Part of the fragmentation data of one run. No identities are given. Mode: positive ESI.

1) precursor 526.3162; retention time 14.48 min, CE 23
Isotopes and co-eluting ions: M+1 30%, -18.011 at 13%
abundant, > 20 %: 441.223 | less abundant, 5–20 %: 109.118, 122.904, 187.167, 203.259, 245.246, 268.733, 520.936

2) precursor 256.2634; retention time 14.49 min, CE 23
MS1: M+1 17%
abundant, > 20 %: 256.263

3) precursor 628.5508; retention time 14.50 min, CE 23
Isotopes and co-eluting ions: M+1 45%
abundant, > 20 %: 96.023, 115.087, 205.912, 228.963, 333.173, 505.998, 509.444

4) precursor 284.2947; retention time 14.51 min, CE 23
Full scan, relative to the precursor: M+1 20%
abundant, > 20 %: 284.294

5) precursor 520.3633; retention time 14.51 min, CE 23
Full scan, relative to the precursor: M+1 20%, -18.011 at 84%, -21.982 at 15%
abundant, > 20 %: 71.992, 149.122, 202.089, 218.176, 228.960, 312.966, 368.799, 385.839, 392.759, 408.662

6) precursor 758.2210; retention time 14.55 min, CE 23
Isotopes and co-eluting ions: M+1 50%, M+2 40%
abundant, > 20 %: 202.078, 221.084, 239.095, 281.051, 299.062, 355.070, 359.028, 415.036, 429.089, 503.107

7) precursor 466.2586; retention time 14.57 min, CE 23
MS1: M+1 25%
abundant, > 20 %: 106.124, 114.894, 117.924, 231.150, 346.093, 381.168, 453.196

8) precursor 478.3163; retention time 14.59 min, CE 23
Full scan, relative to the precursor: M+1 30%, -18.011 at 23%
abundant, > 20 %: 57.910, 167.953, 228.961, 303.309, 420.405

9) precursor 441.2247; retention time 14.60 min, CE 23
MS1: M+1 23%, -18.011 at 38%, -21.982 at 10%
abundant, > 20 %: 441.224 | low abundance, ≤ 5 %: 441.298

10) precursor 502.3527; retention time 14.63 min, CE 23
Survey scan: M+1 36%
abundant, > 20 %: 149.045, 197.053, 220.077, 228.964, 281.051, 294.967, 299.060, 415.038

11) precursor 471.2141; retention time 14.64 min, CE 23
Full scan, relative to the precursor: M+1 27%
abundant, > 20 %: 471.214 | low abundance, ≤ 5 %: 50.969, 91.101, 219.123, 237.133, 337.986, 390.261, 405.321

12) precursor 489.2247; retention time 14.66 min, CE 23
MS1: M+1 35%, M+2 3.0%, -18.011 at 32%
abundant, > 20 %: 489.225 | low abundance, ≤ 5 %: 110.856, 228.963, 298.320, 307.955, 338.244, 377.189, 433.252, 470.037, 478.914

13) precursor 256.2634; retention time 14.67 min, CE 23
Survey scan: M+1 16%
abundant, > 20 %: 256.263

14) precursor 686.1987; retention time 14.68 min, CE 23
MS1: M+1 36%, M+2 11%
abundant, > 20 %: 355.070, 357.067, 359.028, 361.027, 429.088, 430.089, 431.087 | less abundant, 5–20 %: 239.095, 356.069, 686.202

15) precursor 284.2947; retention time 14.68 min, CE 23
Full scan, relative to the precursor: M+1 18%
abundant, > 20 %: 284.294

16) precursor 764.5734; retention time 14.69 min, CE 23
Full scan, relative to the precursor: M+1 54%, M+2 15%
abundant, > 20 %: 102.128, 663.452 | less abundant, 5–20 %: 607.394 | low abundance, ≤ 5 %: 85.101, 202.089, 228.964, 491.374, 517.479, 551.334, 764.573

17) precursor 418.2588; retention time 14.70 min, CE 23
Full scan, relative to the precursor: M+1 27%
abundant, > 20 %: 53.989, 177.100, 228.970, 288.715

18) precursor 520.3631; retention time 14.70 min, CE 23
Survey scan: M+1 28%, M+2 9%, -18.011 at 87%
abundant, > 20 %: 78.477, 79.897, 84.362, 100.418, 117.826

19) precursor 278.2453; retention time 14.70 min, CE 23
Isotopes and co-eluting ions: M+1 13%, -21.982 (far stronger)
abundant, > 20 %: 278.245 | less abundant, 5–20 %: 62.031, 79.885, 149.023, 239.740, 263.286

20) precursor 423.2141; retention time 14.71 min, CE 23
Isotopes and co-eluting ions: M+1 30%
abundant, > 20 %: 423.214 | low abundance, ≤ 5 %: 50.044, 98.004, 111.136, 120.143, 171.040, 180.233, 195.157, 195.879, 220.178

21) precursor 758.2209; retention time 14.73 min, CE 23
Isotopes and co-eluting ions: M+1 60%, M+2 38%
abundant, > 20 %: 281.050, 299.061, 355.070, 359.028, 415.036, 429.089, 503.107 | less abundant, 5–20 %: 149.045, 221.085, 239.095

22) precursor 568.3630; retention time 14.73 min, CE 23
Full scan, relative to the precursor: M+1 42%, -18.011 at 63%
abundant, > 20 %: 483.272 | less abundant, 5–20 %: 127.826, 132.979, 157.146, 213.977, 333.355, 394.100, 407.722, 556.476

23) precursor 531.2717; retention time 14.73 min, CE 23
abundant, > 20 %: 531.271 | low abundance, ≤ 5 %: 80.085, 181.227, 210.004, 250.947, 266.174, 267.177, 277.325, 303.677, 489.416

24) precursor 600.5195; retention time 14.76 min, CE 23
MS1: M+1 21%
abundant, > 20 %: 128.994, 133.087, 216.754

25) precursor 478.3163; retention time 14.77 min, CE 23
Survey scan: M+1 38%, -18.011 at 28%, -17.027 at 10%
abundant, > 20 %: 76.000, 97.980, 131.886, 228.963, 294.858, 308.324, 320.911

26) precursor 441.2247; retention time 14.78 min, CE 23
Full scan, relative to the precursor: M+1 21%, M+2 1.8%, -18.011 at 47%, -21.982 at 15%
abundant, > 20 %: 441.225 | low abundance, ≤ 5 %: 202.078

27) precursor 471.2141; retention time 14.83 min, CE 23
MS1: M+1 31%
abundant, > 20 %: 471.214 | low abundance, ≤ 5 %: 76.917, 212.030, 219.123, 228.965, 237.133, 369.137, 405.321, 439.686

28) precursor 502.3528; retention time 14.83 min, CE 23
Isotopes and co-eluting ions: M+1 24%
abundant, > 20 %: 112.071, 128.975, 135.898, 137.883, 201.963, 202.089, 281.053, 299.062, 415.035, 474.521

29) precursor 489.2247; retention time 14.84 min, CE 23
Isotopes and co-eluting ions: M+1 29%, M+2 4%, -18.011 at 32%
abundant, > 20 %: 489.225 | low abundance, ≤ 5 %: 252.714, 377.188, 382.015, 399.668, 433.253

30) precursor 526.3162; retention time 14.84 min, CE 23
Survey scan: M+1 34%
abundant, > 20 %: 441.224 | less abundant, 5–20 %: 60.945, 70.064, 89.060, 107.967, 112.120, 154.062

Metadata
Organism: Homo sapiens
Instrument: Thermo Orbitrap Exploris 240
Preparation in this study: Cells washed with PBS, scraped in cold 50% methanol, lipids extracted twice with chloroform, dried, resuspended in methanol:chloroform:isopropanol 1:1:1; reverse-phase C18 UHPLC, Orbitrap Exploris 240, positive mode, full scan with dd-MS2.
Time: 24 hours post infection
Treatment: HCMV infection (TB40/E-GFP)
Strain: HFF-hTERT fibroblasts
Material: cultured fibroblast cells
Sample: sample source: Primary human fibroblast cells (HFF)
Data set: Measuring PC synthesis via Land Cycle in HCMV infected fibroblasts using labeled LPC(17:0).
